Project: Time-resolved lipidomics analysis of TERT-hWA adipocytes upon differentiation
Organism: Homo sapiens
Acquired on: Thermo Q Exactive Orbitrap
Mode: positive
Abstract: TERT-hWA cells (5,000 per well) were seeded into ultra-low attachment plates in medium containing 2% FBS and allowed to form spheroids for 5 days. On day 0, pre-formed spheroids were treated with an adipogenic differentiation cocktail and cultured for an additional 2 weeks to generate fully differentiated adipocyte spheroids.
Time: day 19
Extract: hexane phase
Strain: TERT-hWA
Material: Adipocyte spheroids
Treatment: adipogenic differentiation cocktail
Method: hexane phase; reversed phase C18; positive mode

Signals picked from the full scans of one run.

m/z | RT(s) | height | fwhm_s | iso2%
572.4320 | 313 | 5.4e4 | 11 | -
681.4948 | 313 | 5.0e4 | 27 | -
316.2484 | 313 | 2.9e4 | 27 | -
637.4687 | 315 | 5.8e4 | 54 | -
375.0667 | 315 | 2.8e4 | 204 | -
360.8505 | 315 | 2.7e4 | 161 | -
568.4783 | 318 | 8.0e4 | 11 | -
615.4557 | 318 | 7.8e4 | 49 | -
444.3231 | 318 | 3.6e4 | 70 | -
330.2639 | 318 | 2.6e4 | 19 | -
634.4470 | 321 | 2.9e5 | 8 | -
593.4424 | 321 | 6.9e4 | 33 | -
271.1154 | 321 | 2.9e4 | 52 | -
267.1585 | 321 | 2.6e4 | 91 | -
310.3105 | 324 | 2.0e5 | 11 | -
328.3210 | 324 | 1.0e5 | 27 | -
464.3942 | 324 | 4.2e4 | 54 | -
329.3525 | 324 | 2.8e4 | 19 | -
412.4152 | 324 | 2.7e4 | 24 | -
290.8667 | 326 | 1.1e5 | 527 | -
524.4523 | 326 | 8.6e4 | 14 | -
571.4296 | 326 | 8.2e4 | 25 | -
413.3038 | 326 | 3.1e4 | 14 | -
549.4167 | 329 | 8.0e4 | 49 | -
359.8590 | 329 | 2.8e4 | 129 | -
286.2014 | 329 | 2.6e4 | 44 | -
404.8213 | 329 | 2.3e4 | 19 | -
422.3267 | 332 | 3.0e5 | 63 | -
480.4261 | 332 | 9.0e4 | 16 | -
436.3176 | 332 | 8.3e4 | 68 | -
478.3530 | 332 | 6.2e4 | 71 | -
413.2435 | 332 | 4.6e4 | 27 | -
479.3850 | 332 | 4.4e4 | 57 | -
391.2504 | 332 | 4.3e4 | 46 | -
379.2820 | 332 | 3.4e4 | 41 | -
528.7711 | 332 | 3.0e4 | 54 | -
871.5613 | 334 | 5.9e4 | 46 | -
473.3209 | 334 | 5.5e4 | 68 | -
261.1486 | 334 | 4.5e4 | 33 | -
802.5522 | 334 | 4.2e4 | 11 | -
552.3530 | 334 | 3.7e4 | 63 | -
431.9173 | 334 | 2.9e4 | 19 | -
450.3580 | 337 | 1.7e5 | 68 | -
527.4033 | 337 | 7.5e4 | 24 | -
391.3056 | 337 | 7.0e4 | 52 | -
436.3667 | 337 | 6.0e4 | 52 | -
505.3904 | 337 | 5.4e4 | 22 | -
373.1396 | 337 | 4.7e4 | 546 | -
483.3775 | 337 | 4.0e4 | 30 | -
495.8338 | 337 | 3.9e4 | 65 | -
413.2894 | 337 | 3.5e4 | 14 | -
314.3054 | 337 | 3.2e4 | 24 | -
291.8716 | 337 | 3.2e4 | 138 | -
370.1289 | 337 | 2.8e4 | 267 | -
576.8447 | 337 | 2.5e4 | 44 | -
546.3425 | 340 | 1.4e5 | 52 | -
522.2047 | 340 | 7.9e4 | 11 | -
323.1894 | 340 | 2.5e4 | 22 | -
444.4048 | 343 | 2.8e5 | 14 | -
458.4205 | 343 | 2.6e5 | 11 | -
301.2373 | 343 | 1.7e5 | 8 | -
851.5929 | 343 | 1.4e5 | 11 | -
436.3997 | 343 | 1.2e5 | 19 | -
400.8279 | 343 | 1.1e5 | 428 | -
420.3686 | 343 | 9.0e4 | 76 | -
332.8401 | 343 | 5.1e4 | 390 | -
266.1387 | 343 | 4.7e4 | 36 | -
436.8583 | 343 | 4.1e4 | 33 | -
294.2276 | 343 | 3.7e4 | 111 | -
295.2114 | 343 | 3.6e4 | 35 | -
770.8507 | 343 | 3.2e4 | 30 | -
432.2805 | 343 | 3.0e4 | 35 | -
368.2645 | 343 | 2.5e4 | 41 | -
430.3894 | 345 | 2.0e5 | 14 | -
470.3636 | 345 | 1.2e5 | 14 | -
426.8420 | 345 | 7.5e4 | 592 | -
298.3106 | 345 | 5.3e4 | 82 | -
362.3266 | 345 | 4.8e4 | 90 | -
299.2583 | 345 | 3.4e4 | 62 | -
376.3422 | 345 | 3.2e4 | 59 | -
406.7846 | 345 | 3.2e4 | 291 | -
646.4599 | 345 | 3.0e4 | 35 | -
356.3158 | 345 | 2.5e4 | 30 | -
358.2508 | 348 | 2.5e5 | 481 | -
425.3055 | 348 | 1.2e5 | 14 | -
561.4269 | 348 | 9.8e4 | 57 | -
360.8509 | 348 | 3.9e4 | 218 | -
307.8570 | 348 | 3.8e4 | 471 | -
269.1748 | 348 | 3.3e4 | 170 | -
562.3661 | 351 | 2.9e5 | 57 | -
567.3215 | 351 | 1.3e5 | 63 | -
405.3001 | 351 | 8.0e4 | 52 | -
361.8559 | 351 | 2.5e4 | 16 | -
1103.6230 | 353 | 4.8e4 | 14 | -
256.8506 | 353 | 3.5e4 | 108 | -
1132.6200 | 353 | 3.2e4 | 11 | -
592.4032 | 356 | 4.5e4 | 57 | -
427.2822 | 356 | 4.2e4 | 27 | -
498.8279 | 356 | 3.2e4 | 309 | -
506.2096 | 359 | 1.3e5 | 11 | -
